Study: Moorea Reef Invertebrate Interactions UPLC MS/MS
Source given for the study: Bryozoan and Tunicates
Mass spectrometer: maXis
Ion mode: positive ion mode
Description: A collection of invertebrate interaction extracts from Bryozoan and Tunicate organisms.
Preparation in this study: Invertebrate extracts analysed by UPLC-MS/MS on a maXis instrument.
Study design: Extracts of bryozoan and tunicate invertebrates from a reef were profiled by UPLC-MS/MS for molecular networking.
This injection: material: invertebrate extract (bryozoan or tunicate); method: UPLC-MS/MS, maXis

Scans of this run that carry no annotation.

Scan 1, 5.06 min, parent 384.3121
m/z	Intensity
112.9900	108
242.9557	88
268.9151	101
271.8684	88
295.1898	97
308.8632	106
323.2859	114
336.8612	108
382.3324	92
384.3083	999

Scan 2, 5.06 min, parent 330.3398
m/z	Intensity
105.0704	311
135.0930	390
185.1134	304
193.9434	390
236.2290	324
276.8993	344
279.9293	324
299.9038	470
315.3320	318
330.3395	999

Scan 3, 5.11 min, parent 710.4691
m/z	Intensity
274.8615	32
296.2514	71
413.3628	19
434.1814	20
437.1933	999
438.1980	257
438.2651	25
439.2053	103
440.2095	26
445.9808	20

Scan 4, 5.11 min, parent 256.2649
m/z	Intensity
119.0851	230
119.9788	201
135.0785	345
172.0652	267
204.9196	218
217.0406	197
233.9381	292
235.9352	206
236.9442	284
256.2649	999

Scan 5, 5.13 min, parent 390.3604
m/z	Intensity
143.0842	130
146.1228	134
192.0952	127
218.9288	134
284.2928	210
319.1657	141
328.3189	999
329.3229	198
372.3537	174
390.3575	460

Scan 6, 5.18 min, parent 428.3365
m/z	Intensity
96.0767	72
104.1040	96
111.0406	96
119.0869	74
156.0753	93
281.8990	107
331.8492	83
356.8656	85
389.0936	75
428.3325	999

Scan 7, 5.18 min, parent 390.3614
m/z	Intensity
146.1116	319
164.0821	206
187.0966	210
284.2946	282
285.3002	217
302.8937	271
328.3188	999
329.3215	724
372.3486	221
390.3567	691

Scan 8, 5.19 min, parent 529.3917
m/z	Intensity
311.8868	505
321.1148	591
358.8786	548
379.6725	709
406.8605	569
437.1863	999
458.0307	602
463.8224	591
481.1875	516
482.3737	956

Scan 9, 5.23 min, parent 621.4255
m/z	Intensity
105.0764	68
211.1643	72
350.8870	72
424.8195	77
437.1956	140
458.0184	90
490.9049	75
514.8005	74
581.6773	77
621.4188	999

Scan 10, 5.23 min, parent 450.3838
m/z	Intensity
160.1268	107
262.9503	107
287.0183	111
318.8701	124
329.3650	109
344.3140	999
345.3177	135
360.2631	109
380.8481	111
450.3777	500

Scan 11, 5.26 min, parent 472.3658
m/z	Intensity
130.0686	139
214.1372	153
218.9312	142
240.9292	136
256.2664	275
359.8592	165
366.0013	159
380.8791	210
437.7601	136
472.3590	999

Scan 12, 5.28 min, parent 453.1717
m/z	Intensity
132.0998	396
301.2878	777
321.2789	317
330.3944	333
347.8755	307
388.3422	745
389.3388	565
414.8539	349
450.3771	999
451.3895	560

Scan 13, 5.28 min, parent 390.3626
m/z	Intensity
78.9092	149
132.1005	222
284.2897	518
286.3009	141
291.8671	169
298.2971	144
328.3205	999
329.3218	614
342.9038	158
372.3457	149

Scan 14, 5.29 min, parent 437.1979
m/z	Intensity
109.1083	65
114.0579	70
119.0869	59
154.0592	60
273.8394	61
303.1188	111
332.8645	67
368.8872	64
435.3890	75
437.1920	999

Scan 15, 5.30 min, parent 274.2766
m/z	Intensity
102.0143	275
120.0787	240
135.0859	275
177.0125	245
216.9408	420
227.8999	360
233.0480	310
234.9502	999
256.2621	350
265.0119	255

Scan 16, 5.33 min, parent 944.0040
m/z	Intensity
105.0680	884
359.2181	788
429.0894	749
438.1972	710
652.3676	710
688.9453	999
704.8492	826
708.8786	826
783.0893	826
866.7107	730

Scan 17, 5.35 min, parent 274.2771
m/z	Intensity
102.0928	569
126.0535	529
135.1185	549
138.9555	569
154.0595	689
173.0683	589
198.9292	559
216.9436	529
234.9472	999
252.1907	549

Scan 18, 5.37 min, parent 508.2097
m/z	Intensity
260.0238	281
278.0396	368
318.0308	300
332.4078	179
336.0416	365
336.0788	278
415.7026	173
428.7724	164
490.1954	418
508.2043	999

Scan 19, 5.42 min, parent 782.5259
m/z	Intensity
124.0914	163
189.0852	151
272.1141	160
306.0728	145
368.3155	999
419.2436	189
437.1885	254
490.2173	151
528.2996	176
651.3566	154

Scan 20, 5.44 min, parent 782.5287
m/z	Intensity
119.0719	65
333.1482	71
368.3114	999
369.3154	234
372.3186	65
419.2710	71
437.1893	353
503.1881	65
565.7379	97
636.1127	70

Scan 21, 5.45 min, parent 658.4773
m/z	Intensity
175.1415	123
226.2488	133
244.2625	999
276.1685	115
280.2556	118
324.2810	133
408.7007	146
437.2215	131
472.2988	133
612.2913	175

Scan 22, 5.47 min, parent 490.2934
m/z	Intensity
104.1065	796
115.0522	445
146.9773	570
285.2428	617
324.2846	453
368.8955	445
396.8321	468
430.8550	523
431.2165	999
456.2625	437

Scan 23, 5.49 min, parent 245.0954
m/z	Intensity
107.0871	937
110.9737	587
129.0364	577
135.0864	999
161.0090	803
209.0973	608
210.1109	566
221.9198	566
236.1924	566
239.9364	649

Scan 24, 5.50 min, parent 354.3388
m/z	Intensity
88.0745	238
132.0497	271
137.0605	224
212.9184	252
255.1208	261
298.8990	299
308.1437	331
336.3283	233
338.3319	275
354.3367	999

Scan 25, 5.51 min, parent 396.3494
m/z	Intensity
107.0902	350
136.9325	387
159.0791	350
160.1093	335
162.9379	372
227.1082	365
259.1701	576
336.3238	999
336.8803	357
364.8610	387

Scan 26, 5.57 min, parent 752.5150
m/z	Intensity
275.0590	160
340.2760	198
341.2968	144
368.2006	147
368.3143	399
437.1887	999
438.2004	233
598.8270	179
626.7767	163
706.3293	153

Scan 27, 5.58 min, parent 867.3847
m/z	Intensity
252.0957	304
321.1544	304
415.9337	331
437.1884	337
453.1675	999
454.1663	483
455.1646	437
490.2353	265
689.7444	278
749.0865	258

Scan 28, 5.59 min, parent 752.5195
m/z	Intensity
324.2915	549
368.3568	266
369.3181	522
437.1929	999
438.1944	688
594.4200	261
596.5896	311
636.3581	289
657.7127	261
693.1020	339

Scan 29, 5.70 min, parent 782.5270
m/z	Intensity
175.8054	29
359.8859	29
367.1440	35
368.3124	999
369.3159	236
370.3219	37
437.1927	141
438.1996	34
577.3828	33
782.5320	36

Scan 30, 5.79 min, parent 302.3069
m/z	Intensity
117.0684	325
118.0864	372
136.9301	360
155.0881	302
215.1415	320
240.2641	302
248.9414	302
249.9435	325
254.9269	314
302.3054	999
